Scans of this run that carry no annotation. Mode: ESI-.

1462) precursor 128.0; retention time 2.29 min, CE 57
**high** 128.0
**mid** 113.7

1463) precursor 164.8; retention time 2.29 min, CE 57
**high** 164.8
**low** 52.7 / 108.6 / 130.1 / 56.6 / 138.8 / 73.4

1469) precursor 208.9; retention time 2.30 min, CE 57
**high** 209.1 / 161.6 / 71.4 / 64.5 / 76.3 / 74.8

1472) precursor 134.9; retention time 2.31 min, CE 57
**high** 134.9
**mid** 58.8 / 114.8 / 100.1
**low** 98.2 / 92.1 / 86.1 / 54.2 / 53.5

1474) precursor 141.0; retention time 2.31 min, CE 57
**high** 117.7 / 100.8 / 102.5 / 69.2 / 60.6

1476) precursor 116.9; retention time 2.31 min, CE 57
**high** 116.9 / 99.9
**mid** 73.0 / 50.3 / 105.7

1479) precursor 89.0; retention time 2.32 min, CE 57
**high** 89.0 / 69.4

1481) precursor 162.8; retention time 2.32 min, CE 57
**high** 162.8
**low** 162.9 / 162.8 / 93.0

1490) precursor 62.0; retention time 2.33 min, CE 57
**high** 62.0
**low** 55.2 / 50.2

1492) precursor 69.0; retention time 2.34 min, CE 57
**high** 69.0
**mid** 58.3 / 56.4 / 51.9

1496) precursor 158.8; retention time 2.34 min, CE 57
**high** 158.8
**mid** 84.6 / 55.7 / 123.4

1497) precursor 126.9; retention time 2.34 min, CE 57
**high** 126.9
**mid** 70.4 / 60.8

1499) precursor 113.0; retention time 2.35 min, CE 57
**high** 69.0
**low** 113.0

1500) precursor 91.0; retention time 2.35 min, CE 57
**high** 61.1 / 75.0 / 71.4 / 88.0

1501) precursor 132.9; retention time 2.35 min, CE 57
**high** 132.9
**low** 59.0 / 50.7 / 62.8 / 74.8 / 51.7 / 74.6 / 52.7

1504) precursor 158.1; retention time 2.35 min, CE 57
**high** 158.1 / 154.7 / 132.4 / 87.7 / 134.2 / 68.8

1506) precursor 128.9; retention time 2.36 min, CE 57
**high** 128.9
**mid** 118.3 / 93.4 / 129.0 / 71.4 / 84.1 / 86.3

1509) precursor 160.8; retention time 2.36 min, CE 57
**high** 160.8
**low** 160.8 / 160.9

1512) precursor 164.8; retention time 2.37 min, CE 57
**high** 164.8
**low** 164.8 / 164.8 / 118.5 / 111.8 / 133.4 / 60.5 / 73.9 / 50.1 / 58.9

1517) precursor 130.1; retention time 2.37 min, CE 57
**high** 130.1
**mid** 105.2

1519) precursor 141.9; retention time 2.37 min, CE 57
**high** 141.9 / 127.3 / 134.1 / 71.1 / 103.2 / 50.3 / 74.0 / 64.0

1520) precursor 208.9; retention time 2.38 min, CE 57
**high** 95.5 / 118.5 / 185.2 / 170.9 / 167.8 / 75.5

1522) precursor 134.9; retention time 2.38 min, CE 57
**high** 134.9
**low** 118.5 / 121.2 / 54.0

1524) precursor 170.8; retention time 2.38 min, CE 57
**high** 126.9 / 170.8
**low** 154.7 / 97.9 / 50.6 / 54.1 / 85.3 / 138.0

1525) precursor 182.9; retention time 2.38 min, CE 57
**high** 94.9 / 138.9
**mid** 54.3 / 182.9 / 84.9 / 132.9 / 110.3 / 80.0 / 142.5

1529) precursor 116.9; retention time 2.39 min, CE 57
**high** 116.9 / 99.9 / 73.0
**mid** 52.0 / 92.8 / 53.6 / 60.8 / 69.9

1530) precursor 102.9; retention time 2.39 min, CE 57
**high** 82.5 / 87.9 / 102.6 / 90.5 / 82.5 / 84.4

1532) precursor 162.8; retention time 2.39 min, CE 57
**high** 162.8
**low** 162.9 / 162.8 / 134.8 / 91.4 / 132.4 / 56.0 / 85.1 / 81.0

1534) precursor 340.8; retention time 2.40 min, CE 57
**high** 224.9 / 268.9 / 150.9 / 312.8 / 166.9 / 184.9
**mid** 168.9 / 296.8 / 77.0 / 121.9 / 72.3 / 115.6

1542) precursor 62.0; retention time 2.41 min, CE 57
**high** 62.0
**low** 58.0 / 59.0

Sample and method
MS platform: Thermo Q Exactive HF hybrid Orbitrap
Sample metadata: run type: blank
Study: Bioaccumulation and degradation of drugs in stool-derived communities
